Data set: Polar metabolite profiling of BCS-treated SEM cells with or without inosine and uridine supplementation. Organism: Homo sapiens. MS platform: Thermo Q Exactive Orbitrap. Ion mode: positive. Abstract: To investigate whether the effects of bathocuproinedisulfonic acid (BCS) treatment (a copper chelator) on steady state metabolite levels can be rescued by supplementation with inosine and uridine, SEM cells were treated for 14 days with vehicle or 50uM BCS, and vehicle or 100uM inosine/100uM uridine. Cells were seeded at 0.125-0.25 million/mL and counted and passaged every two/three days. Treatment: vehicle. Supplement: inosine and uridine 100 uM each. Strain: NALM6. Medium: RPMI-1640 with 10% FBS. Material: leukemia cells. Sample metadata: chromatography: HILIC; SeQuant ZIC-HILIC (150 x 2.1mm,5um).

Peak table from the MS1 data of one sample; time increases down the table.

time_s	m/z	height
503	71.072	1.9e5
503	158.096	1.8e5
504	130.012	5.1e5
504	172.061	4.0e5
504	251.095	2.9e5
504	415.008	2.4e5
504	403.305	1.9e5
505	252.107	4.7e5
505	133.069	3.2e5
505	420.071	2.2e5
505	438.378	2.2e5
507	551.073	5.8e5
507	130.057	5.7e5
507	184.097	4.7e5
507	184.052	3.5e5
507	80.049	3.1e5
507	120.044	2.4e5
507	461.358	2.0e5
508	148.068	8.9e5
508	86.096	8.6e5
508	130.089	8.4e5
508	153.071	6.3e5
508	416.066	5.3e5
508	102.128	3.8e5
509	166.062	4.4e5
509	507.114	4.3e5
509	397.164	3.9e5
509	130.061	2.9e5
509	400.253	1.9e5
510	85.028	9.8e5
510	368.090	7.8e5
510	107.065	6.7e5
510	222.029	3.2e5
510	166.026	3.0e5
510	75.031	2.9e5
510	135.060	2.6e5
511	130.009	7.8e5
511	80.973	3.5e5
511	225.080	3.2e5
511	155.045	2.5e5
512	89.055	6.8e5
512	146.165	4.4e5
512	331.069	4.2e5
512	532.385	2.8e5
512	576.410	2.3e5
512	130.066	1.6e5
513	184.087	9.5e5
513	184.102	4.7e5
513	71.073	4.6e5
513	339.107	3.9e5
513	281.061	3.9e5
513	436.088	2.8e5
513	395.160	2.8e5
513	375.091	2.5e5
515	238.045	9.0e5
515	399.129	7.4e5
515	184.090	6.1e5
515	129.066	2.3e5
515	421.110	1.7e5
516	345.105	7.0e5
516	184.046	6.4e5
516	186.052	5.1e5
516	392.062	4.5e5
516	409.089	3.6e5
516	79.043	2.8e5
517	148.014	5.9e5
517	400.080	3.9e5
517	80.973	3.7e5
517	130.123	3.1e5
517	268.102	3.0e5
517	178.159	2.9e5
517	664.460	2.4e5
517	431.118	2.3e5
517	680.478	2.3e5
517	129.102	1.9e5
518	427.099	8.4e5
518	220.081	5.8e5
518	720.123	3.4e5
518	218.067	2.4e5
519	298.096	3.6e5
519	150.128	3.1e5
519	426.103	2.5e5
519	309.227	2.3e5
519	630.082	2.2e5
520	691.137	6.6e5
520	136.039	3.5e5
520	442.037	2.5e5
520	263.049	2.1e5
520	164.091	1.7e5
520	202.180	1.7e5
520	244.165	1.4e5
521	368.081	3.1e5
521	176.055	2.8e5
521	272.999	2.3e5
521	505.369	2.1e5
521	120.044	2.0e5
521	128.071	1.8e5
521	134.117	1.7e5
521	410.373	1.5e5
521	117.102	1.2e5
